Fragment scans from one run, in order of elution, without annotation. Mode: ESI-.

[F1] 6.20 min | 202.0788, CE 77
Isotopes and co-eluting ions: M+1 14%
50.1697(69)
59.0139(824)
61.9884(999)
108.7229(72)
121.0888(131)

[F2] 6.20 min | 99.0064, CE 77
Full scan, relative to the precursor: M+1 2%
59.0138(999)
71.0139(23)
99.0091(47)

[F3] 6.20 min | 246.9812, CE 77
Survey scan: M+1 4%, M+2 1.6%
59.0138(999)
141.0169(328)
164.9782(22)

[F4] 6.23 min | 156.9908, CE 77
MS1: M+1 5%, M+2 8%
59.0138(999)
112.9226(25)

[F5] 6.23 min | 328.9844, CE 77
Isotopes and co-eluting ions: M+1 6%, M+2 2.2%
59.0138(999)
141.0169(799)
164.9782(61)
182.9886(30)
246.9813(381)

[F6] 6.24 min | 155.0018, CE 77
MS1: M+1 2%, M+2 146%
50.9076(36)
59.0138(999)
72.9932(137)
76.9700(79)

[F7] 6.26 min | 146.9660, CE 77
45.9934(26)
61.9883(999)

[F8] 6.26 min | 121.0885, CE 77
61.9885(6)
76.0395(17)
107.0492(6)
108.0218(6)
121.0886(999)

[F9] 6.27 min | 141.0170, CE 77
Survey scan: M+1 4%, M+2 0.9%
59.0138(999)

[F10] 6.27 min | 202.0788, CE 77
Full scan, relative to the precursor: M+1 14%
59.0139(630)
61.9883(999)
118.0511(85)
121.0884(104)

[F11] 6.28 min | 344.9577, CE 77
59.0138(999)
99.0064(47)
141.0170(889)
246.9812(87)

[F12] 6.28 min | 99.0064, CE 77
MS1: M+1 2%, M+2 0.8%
59.0138(999)
99.0091(32)

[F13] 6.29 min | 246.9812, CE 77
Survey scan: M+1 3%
59.0138(999)
141.0170(390)
164.9784(33)

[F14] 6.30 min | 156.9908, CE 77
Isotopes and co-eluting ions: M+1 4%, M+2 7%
59.0138(999)
112.9223(52)

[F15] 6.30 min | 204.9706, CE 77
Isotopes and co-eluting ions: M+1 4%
56.9958(69)
59.0138(999)
59.9853(61)
74.0249(28)
99.0064(129)
131.0465(34)
204.9706(25)

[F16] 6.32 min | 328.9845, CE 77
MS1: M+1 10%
59.0139(999)
141.0170(848)
164.9786(68)
182.9883(27)
246.9814(433)
247.9809(21)
258.0239(26)
272.7986(22)

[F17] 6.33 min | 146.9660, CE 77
45.9935(28)
61.9883(999)

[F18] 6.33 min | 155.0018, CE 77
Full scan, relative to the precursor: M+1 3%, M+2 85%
59.0138(999)
72.9933(65)
76.9701(124)
136.1480(33)

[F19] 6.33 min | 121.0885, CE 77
61.9885(7)
71.0770(6)
76.0396(10)
114.9865(6)
121.0886(999)

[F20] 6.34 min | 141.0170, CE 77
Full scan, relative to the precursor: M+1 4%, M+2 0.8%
59.0138(999)

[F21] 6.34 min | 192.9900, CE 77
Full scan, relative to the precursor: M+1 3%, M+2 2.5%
61.9884(999)
63.9625(69)
148.9401(53)

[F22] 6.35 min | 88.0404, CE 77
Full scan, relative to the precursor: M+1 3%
43.0189(7)
88.0404(999)

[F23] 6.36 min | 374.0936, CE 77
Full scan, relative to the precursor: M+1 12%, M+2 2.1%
61.9883(999)

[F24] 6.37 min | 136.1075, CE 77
52.9368(7)
66.0098(102)
79.9572(7)
80.9652(21)
94.0049(7)
94.9805(14)
101.0619(8)
108.0455(70)
109.9422(44)
136.1076(999)

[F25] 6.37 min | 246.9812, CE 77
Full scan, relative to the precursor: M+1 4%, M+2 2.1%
59.0139(999)
61.9885(34)
78.9591(155)
80.9633(76)
141.0170(423)
152.9962(38)
155.0000(59)
164.9782(23)
171.0066(22)
173.0111(32)

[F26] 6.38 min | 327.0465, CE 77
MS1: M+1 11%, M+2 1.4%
61.9884(50)
78.9590(991)
152.9959(507)
171.0064(268)
188.9395(46)
228.9311(21)
245.0431(999)

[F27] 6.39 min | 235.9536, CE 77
59.0139(349)
61.9884(999)
87.0355(49)
121.0407(321)
122.0246(122)
122.0442(56)
152.0877(54)
179.1198(64)

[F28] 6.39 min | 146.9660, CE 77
45.9935(33)
61.9884(999)

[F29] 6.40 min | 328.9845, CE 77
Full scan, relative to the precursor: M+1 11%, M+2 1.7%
59.0138(999)
141.0169(845)
164.9781(54)
182.9885(26)
246.9812(370)

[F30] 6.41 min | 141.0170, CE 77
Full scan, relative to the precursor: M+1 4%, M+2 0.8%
59.0139(999)

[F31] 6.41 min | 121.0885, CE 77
40.0193(46)
56.0643(7)
93.0345(12)
121.0886(999)

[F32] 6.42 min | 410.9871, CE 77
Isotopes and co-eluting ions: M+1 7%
59.0139(735)
141.0170(763)
164.9782(60)
182.9886(24)
246.9813(999)

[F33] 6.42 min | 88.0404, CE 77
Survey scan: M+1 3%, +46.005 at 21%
43.0189(7)
88.0404(999)

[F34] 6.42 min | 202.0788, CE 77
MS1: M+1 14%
59.0139(212)
61.9884(530)
79.0840(42)
121.0300(182)
121.0886(999)
188.0434(45)

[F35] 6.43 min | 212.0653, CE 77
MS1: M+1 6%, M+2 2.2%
88.0404(999)
112.0517(20)
130.0623(218)

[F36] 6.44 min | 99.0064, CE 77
59.0139(999)

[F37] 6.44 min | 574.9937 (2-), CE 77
141.0170(481)
164.9781(44)
246.9812(999)
270.9425(46)
328.9844(641)
352.9449(53)
410.9875(26)
434.9483(46)
516.9517(31)

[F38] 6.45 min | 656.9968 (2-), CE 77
141.0171(420)
164.9782(34)
246.9812(999)
270.9425(55)
328.9844(866)
352.9449(97)
410.9869(158)
434.9479(52)
516.9514(48)
598.9543(52)

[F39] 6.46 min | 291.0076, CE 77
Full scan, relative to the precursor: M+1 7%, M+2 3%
59.0139(999)
127.0014(815)
141.0171(389)

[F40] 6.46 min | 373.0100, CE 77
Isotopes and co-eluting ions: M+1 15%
59.0139(911)
127.0014(999)
141.0171(773)

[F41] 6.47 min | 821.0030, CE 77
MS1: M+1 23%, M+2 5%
141.0170(494)
164.9781(37)
246.9813(999)
270.9425(51)
328.9844(941)
352.9449(82)
410.9870(390)
434.9485(40)
516.9513(27)
598.9551(49)
680.9578(29)

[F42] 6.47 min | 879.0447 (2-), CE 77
223.0200(660)
305.0231(999)
387.0257(394)
469.0289(58)

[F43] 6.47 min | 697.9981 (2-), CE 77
188.9390(70)
204.9707(95)
223.0201(38)
246.9812(306)
247.9846(84)
270.9425(490)
286.9738(72)
328.9846(188)
329.9879(107)
352.9449(999)
353.9490(52)
368.9763(48)
369.9794(53)
410.9867(47)
411.9896(36)
434.9480(514)
435.9523(45)
516.9513(386)
598.9547(579)
599.9581(58)
680.9576(317)
762.9603(55)

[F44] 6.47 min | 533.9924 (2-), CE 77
124.0018(99)
141.0171(999)
142.0205(116)
188.9395(148)
204.9706(318)
245.3129(28)
246.9814(490)
247.9844(241)
270.9425(742)
271.9456(32)
286.9732(149)
287.9775(119)
328.9850(112)
329.9880(159)
352.9449(672)
353.9480(37)
369.9811(37)
434.9483(683)
435.9527(48)
516.9516(270)
552.5316(36)
598.9565(142)

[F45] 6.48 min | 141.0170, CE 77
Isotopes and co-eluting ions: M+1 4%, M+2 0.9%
59.0139(999)

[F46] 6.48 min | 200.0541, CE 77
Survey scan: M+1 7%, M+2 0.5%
72.0092(278)
74.0248(115)
118.0511(999)

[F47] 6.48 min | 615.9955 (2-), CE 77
141.0171(999)
142.0204(107)
188.9396(95)
204.9706(275)
246.9812(468)
247.9847(218)
270.9424(574)
286.9741(149)
287.9769(101)
328.9845(316)
329.9879(254)
352.9451(795)
359.9270(58)
368.9768(63)
369.9805(76)
376.9067(125)
434.9483(582)
516.9513(415)
540.9159(57)
571.9559(51)
598.9542(296)
622.9169(70)

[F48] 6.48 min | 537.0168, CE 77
56.9958(20)
59.0139(519)
59.9853(30)
79.9919(21)
127.0014(745)
141.0170(999)
146.9340(22)
209.0048(65)
223.0209(52)
400.8676(91)
522.8640(40)
533.3809(22)

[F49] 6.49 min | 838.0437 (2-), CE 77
166.6256(206)
188.3645(200)
188.9400(999)
395.6016(285)
400.8688(320)
482.8736(247)
548.1726(234)
646.8811(218)
1204.7979(236)
1207.5901(304)

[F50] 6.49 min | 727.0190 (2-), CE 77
175.9464(366)
246.9819(843)
270.9434(539)
328.9847(605)
352.9465(999)
400.0425(326)
410.9877(550)
434.9495(340)
506.8336(679)
525.6608(311)
544.7941(337)
598.9584(702)
721.9290(321)
748.0313(367)
846.4780(310)

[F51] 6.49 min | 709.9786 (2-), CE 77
188.9398(83)
200.0541(65)
246.9814(56)
270.9426(59)
294.9044(127)
376.9062(999)
400.8678(200)
425.9008(56)
431.9097(49)
458.9094(736)
458.9485(48)
465.8953(62)
540.9128(368)
564.8804(54)
622.9158(756)
623.9191(61)
646.8806(57)
704.9186(579)
705.9240(93)
728.8826(79)
759.9247(67)
786.9217(256)

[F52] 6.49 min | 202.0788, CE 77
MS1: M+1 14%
61.9884(999)
72.0092(35)
118.0511(133)
121.0885(62)
159.0022(20)

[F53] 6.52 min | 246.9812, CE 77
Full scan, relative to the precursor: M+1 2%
59.0139(999)
141.0171(400)
164.9781(26)

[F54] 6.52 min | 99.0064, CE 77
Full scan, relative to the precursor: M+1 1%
59.0139(999)

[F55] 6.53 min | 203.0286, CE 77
59.0138(26)
61.9884(999)
72.0092(33)
118.0511(140)
121.0885(33)
159.0028(27)
203.0289(24)

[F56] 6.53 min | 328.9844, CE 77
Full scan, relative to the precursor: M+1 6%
59.0139(999)
141.0170(812)
164.9781(56)
182.9886(24)
246.9814(331)

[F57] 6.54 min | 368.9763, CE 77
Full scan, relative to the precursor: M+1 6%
59.0138(735)
59.9854(20)
99.0064(66)
141.0170(134)
164.9780(20)
188.9388(49)
204.9706(999)
246.9811(88)
286.9740(37)

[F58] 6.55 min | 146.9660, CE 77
45.9935(38)
61.9883(999)

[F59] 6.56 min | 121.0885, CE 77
40.0192(15)
93.0345(9)
121.0886(999)

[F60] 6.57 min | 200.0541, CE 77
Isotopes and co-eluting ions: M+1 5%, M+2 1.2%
59.0139(41)
72.0092(331)
74.0248(135)
118.0511(999)

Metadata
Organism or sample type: Mus musculus
Mass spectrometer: Thermo orbitrap exploris 240
Sample: treatment: 13C-labelled BCAA (Leu, Ile, Val) tracer; time: 2 h; material: differentiated brown adipocytes; genotype: MBC knockout; chromatography: HILIC; ACQUITY UPLC BEH Amide (100 × 2.1mm, 1.7um); Cell
Data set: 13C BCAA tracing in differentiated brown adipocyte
